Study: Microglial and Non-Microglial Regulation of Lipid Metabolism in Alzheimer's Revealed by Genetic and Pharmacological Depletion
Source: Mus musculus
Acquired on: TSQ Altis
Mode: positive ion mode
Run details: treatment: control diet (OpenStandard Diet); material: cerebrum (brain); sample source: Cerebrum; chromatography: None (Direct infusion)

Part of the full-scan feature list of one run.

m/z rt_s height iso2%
667.4 332 2.8e5 -
898.4 332 2.4e5 -
939.2 332 2.2e5 -
966.3 332 1.8e5 -
987.7 333 2.4e5 -
642.8 333 2.1e5 -
606.1 333 2.1e5 -
625.8 333 1.9e5 -
881.7 333 3.9e5 -
880.8 333 3.5e5 -
828.1 333 2.8e5 -
876.6 333 2.4e5 -
986.0 333 2.3e5 -
609.8 333 1.5e5 -
619.4 334 5.8e5 -
746.1 334 4.5e5 -
961.3 334 2.6e5 -
933.9 334 2.4e5 -
977.9 334 2.2e5 -
729.2 334 1.8e5 -
640.0 334 1.6e5 -
942.0 335 3.1e5 -
660.8 335 2.7e5 -
879.2 335 2.4e5 -
995.3 335 2.0e5 -
916.3 335 1.9e5 -
936.3 335 1.7e5 -
921.6 336 3.0e5 -
929.0 336 2.6e5 -
908.6 336 2.3e5 -
963.4 336 2.3e5 -
926.4 336 1.8e5 -
861.1 336 1.4e5 -
889.2 336 1.2e5 -
862.9 337 2.2e5 -
967.1 337 2.1e5 -
953.2 337 2.0e5 -
978.4 337 1.7e5 -
668.4 337 4.4e5 -
667.2 337 3.2e5 -
993.7 337 2.3e5 -
996.2 337 2.2e5 -
922.7 338 4.2e5 -
623.7 338 2.8e5 -
884.0 338 2.6e5 -
909.8 338 2.6e5 -
962.4 338 2.4e5 -
925.9 338 2.2e5 -
896.7 338 2.1e5 -
931.2 338 2.0e5 -
651.8 339 3.0e5 -
718.1 339 2.9e5 -
637.5 339 2.6e5 -
950.8 339 2.5e5 -
950.4 339 2.5e5 -
880.4 339 2.4e5 -
947.2 339 1.8e5 -
612.7 340 2.3e5 -
944.8 341 3.4e5 -
901.8 341 3.0e5 -
859.2 341 2.6e5 -
611.1 341 2.1e5 -
897.2 341 2.1e5 -
875.1 341 1.9e5 -
651.5 342 4.9e5 -
974.9 342 4.8e5 -
974.0 342 3.7e5 -
890.3 342 2.6e5 -
939.4 342 2.2e5 -
952.9 342 2.0e5 -
658.1 342 1.9e5 -
899.3 343 6.9e5 -
726.9 343 2.7e5 -
979.7 343 2.3e5 -
994.2 343 2.2e5 -
877.2 343 2.1e5 -
671.8 343 2.1e5 -
933.1 343 1.8e5 -
625.4 344 3.6e5 -
884.7 344 3.0e5 -
888.6 344 2.7e5 -
686.0 344 2.6e5 -
984.4 344 2.5e5 -
961.9 344 1.6e5 -
918.7 345 4.3e5 -
732.7 345 3.2e5 -
873.0 345 3.1e5 -
856.2 345 3.0e5 -
729.2 345 2.8e5 -
893.6 345 2.8e5 -
620.9 345 1.2e5 -
991.9 345 4.6e5 -
635.8 345 3.3e5 -
643.1 345 3.1e5 -
993.3 345 2.4e5 -
947.7 345 2.4e5 -
934.3 345 2.0e5 -
924.8 346 4.4e5 -
923.9 346 2.6e5 -
958.2 346 2.5e5 -
